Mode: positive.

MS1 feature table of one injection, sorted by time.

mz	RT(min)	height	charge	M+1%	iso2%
114.073	0.07	9.6e0	-	-	-
112.957	0.08	1.5e1	-	-	-
101.038	0.09	7.4e0	-	-	-
142.972	0.10	1.2e1	-	-	-
118.951	0.11	7.1e0	-	-	-
153.967	0.11	5.7e0	-	-	-
113.965	0.12	5.8e1	-	-	-
117.939	0.12	2.1e1	-	-	-
105.959	0.12	3.0e0	-	-	-
100.924	0.12	2.0e0	-	-	-
137.960	0.13	3.0e0	-	-	-
151.953	0.14	5.6e0	-	-	-
145.933	0.14	2.7e1	-	-	-
114.080	0.15	9.1e0	-	-	-
275.878	0.16	4.2e0	-	-	-
102.012	0.16	4.1e0	-	-	-
208.950	0.16	3.0e0	-	-	-
140.998	0.19	5.1e0	-	-	-
259.850	0.19	4.1e0	-	-	-
193.909	0.19	3.8e0	-	-	-
114.971	0.19	1.0e1	-	-	-
155.009	0.23	5.6e0	-	-	-
165.066	0.23	3.0e0	-	-	-
115.966	0.25	1.0e1	-	-	-
101.044	0.25	4.1e0	-	-	-
175.033	0.25	3.0e0	-	-	-
185.980	0.26	3.0e0	-	-	-
140.993	0.27	7.1e0	-	-	-
163.949	0.29	6.1e0	-	-	-
140.957	0.29	5.1e0	-	-	-
113.965	0.30	5.0e1	-	-	-
118.939	0.30	9.1e0	-	-	-
131.931	0.30	5.1e0	-	-	-
213.936	0.30	2.0e0	-	-	-
111.018	0.30	1.0e1	-	-	-
130.968	0.31	5.0e1	-	-	-
159.969	0.31	1.1e1	-	-	-
139.027	0.32	1.1e1	-	-	-
107.950	0.34	9.1e0	-	-	-
275.886	0.34	5.6e0	-	-	-
114.973	0.36	9.6e0	-	-	-
145.940	0.36	3.2e1	-	-	-
186.959	0.38	2.6e1	-	-	-
147.066	0.38	4.1e0	-	-	-
408.774	0.38	3.0e0	-	-	-
143.961	0.39	1.9e1	-	-	-
391.270	0.40	4.1e0	-	-	-
128.949	0.41	4.0e1	-	-	-
102.012	0.41	3.0e0	-	-	-
145.927	0.43	1.3e1	-	-	-
114.072	0.43	9.1e0	-	-	-
100.502	0.43	3.0e0	-	-	-
102.087	0.44	6.1e0	-	-	-
139.022	0.46	1.0e1	-	-	-
111.980	0.47	7.1e0	-	-	-
126.950	0.47	4.1e0	-	-	-
213.936	0.47	3.0e0	-	-	-
117.930	0.48	1.8e1	-	-	-
107.964	0.49	1.0e1	-	-	-
100.930	0.49	4.1e0	-	-	-
142.966	0.50	1.4e1	-	-	-
146.941	0.50	7.1e0	-	-	-
113.964	0.52	6.0e1	-	-	-
128.954	0.52	3.7e1	-	-	-
282.075	0.52	3.0e0	-	-	-
107.951	0.53	1.1e1	-	-	-
129.046	0.54	5.1e0	-	-	-
135.938	0.55	7.1e0	-	-	-
297.084	0.55	6.1e0	-	-	-
147.061	0.55	3.0e0	-	-	-
158.966	0.56	6.9e1	-	-	-
117.934	0.56	2.7e1	-	-	-
107.945	0.58	1.0e1	-	-	-
149.038	0.59	7.9e0	-	-	-
125.963	0.59	3.0e0	-	-	-
114.963	0.61	1.1e1	-	-	-
111.030	0.63	8.1e0	-	-	-
102.091	0.63	7.1e0	-	-	-
171.994	0.63	4.1e0	-	-	-
128.951	0.63	3.5e1	-	-	-
130.973	0.64	4.6e1	-	-	-
131.932	0.64	9.1e0	-	-	-
163.939	0.65	5.7e0	-	-	-
108.961	0.67	3.0e0	-	-	-
146.159	0.68	2.5e1	-	-	-
303.899	0.68	9.1e0	-	-	-
129.038	0.69	9.5e1	-	-	-
202.973	0.69	8.6e1	-	-	-
201.977	0.69	8.5e1	-	-	-
268.947	0.70	9.3e1	-	-	-
256.942	0.70	6.3e1	-	-	-
270.947	0.70	5.9e1	-	-	-
100.024	0.70	5.6e1	-	-	-
105.004	0.70	4.4e1	-	-	-
615.844	0.70	2.3e1	-	-	-
215.918	0.71	8.2e1	-	-	-
117.946	0.71	5.6e1	-	-	-
644.839	0.71	3.7e1	-	-	-
411.917	0.71	2.9e1	-	-	-
145.944	0.71	2.9e1	-	-	-
816.759	0.71	1.5e1	-	-	-
103.556	0.71	1.0e1	-	-	-
183.964	0.72	8.9e1	-	-	-
123.043	0.72	5.0e1	-	-	-
133.003	0.72	3.4e1	-	-	-
297.944	0.72	2.0e1	-	-	-
245.866	0.73	2.8e1	-	-	-
158.965	0.73	2.0e1	-	-	-
997.534	0.77	8.6e1	-	-	-
1198.446	0.77	7.8e1	-	-	-
1292.388	0.78	8.8e1	-	-	-
1302.382	0.78	7.7e1	-	-	-
1259.394	0.78	5.1e1	-	-	-
1206.473	0.78	4.3e1	-	-	-
1299.391	0.79	6.7e1	-	-	-
214.848	0.81	9.5e1	-	-	-
131.053	0.85	5.1e1	-	-	-
203.051	0.86	2.3e1	-	-	-
118.088	0.87	7.6e1	-	-	-
427.091	0.92	8.2e1	-	-	-
111.045	0.92	7.7e1	-	-	-
115.037	0.93	6.2e1	-	-	-
261.043	0.95	7.0e1	-	-	-
360.152	0.95	6.5e1	-	-	-
189.039	0.95	3.6e1	-	-	-
725.195	0.96	6.7e1	-	-	-
696.222	0.96	6.5e1	-	-	-
476.165	0.96	8.1e1	-	-	-
414.044	0.96	5.4e1	-	-	-
859.131	0.99	8.2e1	-	-	-
265.018	0.99	5.8e1	-	-	-
147.073	0.99	3.4e1	-	-	-
897.025	0.99	1.8e1	-	-	-
118.087	1.01	8.7e1	-	-	-
275.997	1.01	7.5e1	-	-	-
113.964	1.01	1.6e1	-	-	-
184.074	1.01	1.0e1	-	-	-
460.198	1.01	6.6e1	-	-	-
159.944	1.05	1.1e1	-	-	-
101.022	1.05	1.1e1	-	-	-
210.937	1.06	1.4e1	-	-	-
113.962	1.07	1.8e1	-	-	-
143.034	1.07	2.2e1	-	-	-
157.012	1.08	3.2e1	-	-	-
115.039	1.08	2.7e1	-	-	-
138.055	1.08	2.1e1	-	-	-
148.062	1.09	5.5e1	-	-	-
362.997	1.09	2.3e1	-	-	-
277.964	1.10	7.5e1	-	-	-
152.059	1.10	1.4e1	-	-	-
317.967	1.10	9.1e0	-	-	-
130.049	1.11	4.2e1	-	-	-
189.043	1.11	2.8e1	-	-	-
105.111	1.11	1.0e1	-	-	-
101.040	1.12	7.1e0	-	-	-
564.905	1.14	4.1e0	-	-	-
265.029	1.15	2.1e1	-	-	-
159.950	1.15	9.1e0	-	-	-
396.025	1.16	2.8e1	-	-	-
145.063	1.16	9.1e0	-	-	-
141.957	1.17	2.9e1	-	-	-
285.914	1.17	6.4e0	-	-	-
136.070	1.17	6.1e0	-	-	-
305.998	1.18	1.2e1	-	-	-
330.994	1.18	6.1e0	-	-	-
147.070	1.19	2.7e1	-	-	-
113.965	1.20	2.6e1	-	-	-
158.963	1.20	2.6e1	-	-	-
337.081	1.20	7.1e0	-	-	-
111.047	1.21	5.2e0	-	-	-
141.963	1.22	4.4e1	-	-	-
554.983	1.22	2.9e0	-	-	-
128.955	1.23	2.5e1	-	-	-
365.104	1.23	2.3e1	-	-	-
152.063	1.24	3.1e1	-	-	-
185.955	1.25	1.0e1	-	-	-
139.991	1.26	4.1e0	-	-	-
276.000	1.27	3.4e1	-	-	-
494.979	1.27	1.4e1	-	-	-
186.970	1.29	8.1e0	-	-	-
146.094	1.29	6.8e1	-	-	-
127.043	1.29	2.5e1	-	-	-
128.945	1.29	1.9e1	-	-	-
217.965	1.29	1.5e1	-	-	-
128.966	1.29	1.4e1	-	-	-
139.030	1.29	1.2e1	-	-	-
109.032	1.29	6.9e0	-	-	-
111.033	1.30	1.0e1	-	-	-
130.050	1.31	1.8e1	-	-	-
189.046	1.34	2.6e1	-	-	-
322.089	1.34	2.5e1	-	-	-
141.020	1.36	2.8e1	-	-	-
134.048	1.36	8.1e0	-	-	-
128.954	1.37	3.8e1	-	-	-
401.974	1.37	6.5e0	-	-	-
258.978	1.37	4.1e0	-	-	-
158.962	1.38	3.3e1	-	-	-
130.970	1.39	3.1e1	-	-	-
101.018	1.40	1.2e1	-	-	-
102.057	1.40	6.5e0	-	-	-
